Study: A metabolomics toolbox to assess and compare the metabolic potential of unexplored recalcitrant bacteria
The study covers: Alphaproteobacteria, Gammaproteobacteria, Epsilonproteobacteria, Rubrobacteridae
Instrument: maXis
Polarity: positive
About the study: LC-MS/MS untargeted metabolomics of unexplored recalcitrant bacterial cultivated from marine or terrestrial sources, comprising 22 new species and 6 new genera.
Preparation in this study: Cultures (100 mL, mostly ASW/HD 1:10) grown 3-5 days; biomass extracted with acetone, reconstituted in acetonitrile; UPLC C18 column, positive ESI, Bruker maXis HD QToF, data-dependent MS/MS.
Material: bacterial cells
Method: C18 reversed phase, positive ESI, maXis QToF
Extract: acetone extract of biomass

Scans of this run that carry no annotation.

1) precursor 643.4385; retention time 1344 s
mz <- c(610.909, 611.410, 611.914, 640.916, 641.421, 641.493, 641.920, 643.439)
intensity <- c(2, 5, 2, 4, 7, 2, 5, 100)

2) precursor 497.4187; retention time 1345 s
mz <- c(90.977, 158.964, 226.952, 497.418)
intensity <- c(4, 4, 11, 100)

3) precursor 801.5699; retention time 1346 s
mz <- c(90.976, 226.952, 256.964, 801.570)
intensity <- c(2, 4, 2, 100)

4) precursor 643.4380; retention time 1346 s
mz <- c(610.405, 611.414, 611.918, 640.920, 641.423, 641.923, 643.438)
intensity <- c(3, 5, 3, 4, 6, 5, 100)

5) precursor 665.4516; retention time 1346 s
mz <- c(226.952, 256.963, 632.418, 632.920, 633.427, 633.925, 662.932, 663.438, 663.467, 663.937, 665.452)
intensity <- c(3, 2, 3, 2, 7, 6, 3, 10, 9, 6, 100)

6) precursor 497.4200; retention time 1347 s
mz <- c(90.977, 158.965, 226.952, 497.418)
intensity <- c(8, 7, 22, 100)

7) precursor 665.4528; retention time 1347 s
mz <- c(90.977, 226.952, 256.963, 632.417, 633.426, 633.924, 662.931, 663.436, 663.465, 663.937, 665.452)
intensity <- c(2, 3, 3, 3, 4, 3, 3, 10, 11, 6, 100)

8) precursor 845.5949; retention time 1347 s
mz <- c(226.952, 233.075, 643.430, 644.435, 775.553, 779.404, 845.594)
intensity <- c(2, 3, 4, 2, 3, 2, 100)

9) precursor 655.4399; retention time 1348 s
mz <- c(653.424, 653.921, 655.437)
intensity <- c(5, 2, 100)

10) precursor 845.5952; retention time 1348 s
mz <- c(90.977, 226.952, 233.078, 643.430, 779.409, 845.595)
intensity <- c(1, 2, 3, 4, 1, 100)

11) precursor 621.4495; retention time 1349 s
mz <- c(211.094, 226.952, 589.396, 619.411, 619.911, 621.448)
intensity <- c(6, 3, 3, 37, 7, 100)

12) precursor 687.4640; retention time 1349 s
mz <- c(619.406, 620.415, 654.430, 654.927, 655.437, 655.940, 684.942, 685.446, 685.950, 687.464)
intensity <- c(4, 2, 5, 4, 9, 3, 3, 6, 7, 100)

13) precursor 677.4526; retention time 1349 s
mz <- c(226.952, 307.265, 611.411, 642.431, 675.439, 675.524, 675.940, 677.451)
intensity <- c(2, 2, 3, 3, 6, 2, 4, 100)

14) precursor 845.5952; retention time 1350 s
mz <- c(226.952, 233.076, 642.502, 643.430, 845.594)
intensity <- c(2, 2, 2, 2, 100)

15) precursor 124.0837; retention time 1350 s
mz <- c(62.929, 64.927, 77.038, 79.054, 83.060, 106.065, 107.072, 121.966, 122.097, 124.087)
intensity <- c(3, 5, 2, 3, 6, 3, 1, 1, 31, 100)

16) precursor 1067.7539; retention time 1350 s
mz <- c(771.521, 785.503, 843.542, 1065.741, 1067.756)
intensity <- c(3, 2, 2, 10, 100)

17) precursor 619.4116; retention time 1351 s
mz <- c(618.405, 619.412)
intensity <- c(5, 100)

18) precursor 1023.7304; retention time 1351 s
mz <- c(226.951, 799.515, 1021.714, 1023.729)
intensity <- c(2, 2, 8, 100)

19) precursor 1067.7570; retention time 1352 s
mz <- c(771.521, 785.501, 843.538, 844.548, 1065.741, 1067.757)
intensity <- c(2, 2, 2, 2, 6, 100)

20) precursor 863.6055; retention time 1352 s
mz <- c(90.977, 226.952, 861.573, 863.606)
intensity <- c(1, 2, 2, 100)

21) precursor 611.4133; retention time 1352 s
mz <- c(610.406, 610.906, 611.413)
intensity <- c(6, 4, 100)

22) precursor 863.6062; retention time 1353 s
mz <- c(226.952, 551.303, 861.571, 863.606)
intensity <- c(1, 1, 1, 100)

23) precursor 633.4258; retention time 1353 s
mz <- c(90.977, 158.964, 226.952, 294.940, 362.927, 430.915, 633.426)
intensity <- c(6, 1, 13, 1, 3, 2, 100)

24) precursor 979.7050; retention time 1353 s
mz <- c(226.952, 642.503, 710.492, 755.491, 977.691, 979.707)
intensity <- c(2, 1, 2, 1, 6, 100)

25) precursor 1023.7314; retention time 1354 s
mz <- c(90.977, 226.951, 799.514, 1021.709, 1023.731)
intensity <- c(1, 1, 1, 5, 100)

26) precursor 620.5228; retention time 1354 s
mz <- c(589.400, 620.522)
intensity <- c(3, 100)

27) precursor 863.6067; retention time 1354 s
mz <- c(226.953, 551.301, 863.606)
intensity <- c(1, 2, 100)

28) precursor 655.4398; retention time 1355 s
mz <- c(309.278, 621.422, 621.929, 655.440)
intensity <- c(1, 1, 1, 100)

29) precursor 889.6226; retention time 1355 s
mz <- c(90.976, 226.953, 551.303, 889.622)
intensity <- c(2, 2, 1, 100)

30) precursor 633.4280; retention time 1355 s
mz <- c(90.977, 158.964, 226.952, 294.938, 309.279, 362.926, 430.914, 599.412, 599.911, 630.931, 631.442, 633.426)
intensity <- c(7, 2, 17, 2, 1, 3, 1, 2, 1, 1, 1, 100)

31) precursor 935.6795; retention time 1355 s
mz <- c(90.976, 226.952, 865.610, 933.657, 935.679)
intensity <- c(2, 2, 3, 6, 100)

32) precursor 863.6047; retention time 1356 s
mz <- c(90.977, 226.953, 551.304, 863.606)
intensity <- c(1, 1, 1, 100)

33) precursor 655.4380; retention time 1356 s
mz <- c(309.278, 621.426, 621.929, 655.439)
intensity <- c(2, 2, 1, 100)

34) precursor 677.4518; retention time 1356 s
mz <- c(226.952, 309.280, 642.434, 643.440, 675.444, 677.452)
intensity <- c(1, 1, 2, 1, 1, 100)

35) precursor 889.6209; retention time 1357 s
mz <- c(90.977, 226.951, 889.622)
intensity <- c(2, 2, 100)

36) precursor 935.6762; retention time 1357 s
mz <- c(933.652, 935.679)
intensity <- c(21, 100)

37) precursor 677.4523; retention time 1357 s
mz <- c(309.281, 642.427, 643.440, 643.942, 675.463, 677.453)
intensity <- c(1, 1, 2, 1, 1, 100)

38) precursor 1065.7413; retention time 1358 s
mz <- c(309.277, 771.522, 843.546, 1065.741)
intensity <- c(1, 3, 2, 100)

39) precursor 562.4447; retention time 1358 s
mz <- c(320.219, 562.445)
intensity <- c(3, 100)

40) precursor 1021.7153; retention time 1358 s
mz <- c(309.279, 727.497, 799.517, 1021.716)
intensity <- c(2, 3, 2, 100)

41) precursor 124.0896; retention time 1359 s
mz <- c(62.929, 64.927, 77.039, 79.055, 82.065, 83.060, 106.065, 107.072, 121.967, 122.097, 124.087)
intensity <- c(6, 6, 2, 2, 2, 6, 4, 2, 2, 31, 100)

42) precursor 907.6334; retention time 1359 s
mz <- c(907.632)
intensity <- c(100)

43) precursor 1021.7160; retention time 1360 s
mz <- c(309.281, 727.492, 799.519, 1021.714)
intensity <- c(2, 2, 2, 100)

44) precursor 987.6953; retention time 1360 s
mz <- c(987.695)
intensity <- c(100)

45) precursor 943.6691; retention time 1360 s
mz <- c(943.668)
intensity <- c(100)

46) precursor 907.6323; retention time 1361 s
mz <- c(90.977, 226.951, 430.915, 595.328, 907.632)
intensity <- c(1, 1, 1, 1, 100)

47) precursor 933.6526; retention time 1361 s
mz <- c(933.653)
intensity <- c(100)

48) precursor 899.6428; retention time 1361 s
mz <- c(133.087, 226.953, 339.326, 899.643)
intensity <- c(1, 1, 8, 100)

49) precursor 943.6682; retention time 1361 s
mz <- c(943.668)
intensity <- c(100)

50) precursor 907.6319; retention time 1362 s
mz <- c(90.977, 158.964, 226.951, 362.929, 430.915, 595.328, 596.333, 905.615, 907.633)
intensity <- c(1, 1, 2, 1, 1, 1, 1, 1, 100)

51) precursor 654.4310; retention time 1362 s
mz <- c(308.259, 309.279, 584.427, 654.432)
intensity <- c(3, 1, 1, 100)

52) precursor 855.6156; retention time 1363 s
mz <- c(226.952, 855.616)
intensity <- c(2, 100)

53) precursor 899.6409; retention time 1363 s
mz <- c(339.326, 427.256, 697.473, 698.474, 899.642)
intensity <- c(14, 4, 11, 3, 100)

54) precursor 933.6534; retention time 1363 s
mz <- c(933.652)
intensity <- c(100)

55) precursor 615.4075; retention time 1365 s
mz <- c(199.169, 309.279, 612.913, 613.410, 615.407)
intensity <- c(2, 2, 2, 1, 100)

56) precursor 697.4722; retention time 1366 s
mz <- c(62.981, 104.008, 120.003, 284.197, 285.180, 309.279, 312.227, 326.243, 427.254, 428.257, 457.264, 667.464, 668.466, 669.469, 697.474)
intensity <- c(3, 1, 8, 2, 3, 2, 4, 2, 4, 1, 2, 26, 10, 2, 100)

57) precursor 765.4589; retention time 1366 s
mz <- c(62.981, 116.008, 120.003, 284.194, 285.181, 312.227, 326.242, 427.253, 667.462, 668.465, 697.472, 698.476, 699.478, 700.480, 719.455, 720.459)
intensity <- c(2, 3, 8, 2, 3, 7, 2, 6, 8, 4, 100, 39, 10, 2, 9, 4)

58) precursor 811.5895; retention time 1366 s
mz <- c(809.527, 810.034, 811.590)
intensity <- c(4, 4, 100)

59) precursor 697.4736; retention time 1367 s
mz <- c(62.982, 116.008, 120.003, 284.195, 285.180, 309.278, 312.228, 326.241, 427.254, 457.265, 667.462, 668.465, 669.466, 695.442, 697.472)
intensity <- c(2, 1, 8, 2, 1, 2, 4, 1, 3, 3, 28, 10, 2, 1, 100)

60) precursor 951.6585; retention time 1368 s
mz <- c(639.355, 949.646, 951.658)
intensity <- c(1, 1, 100)
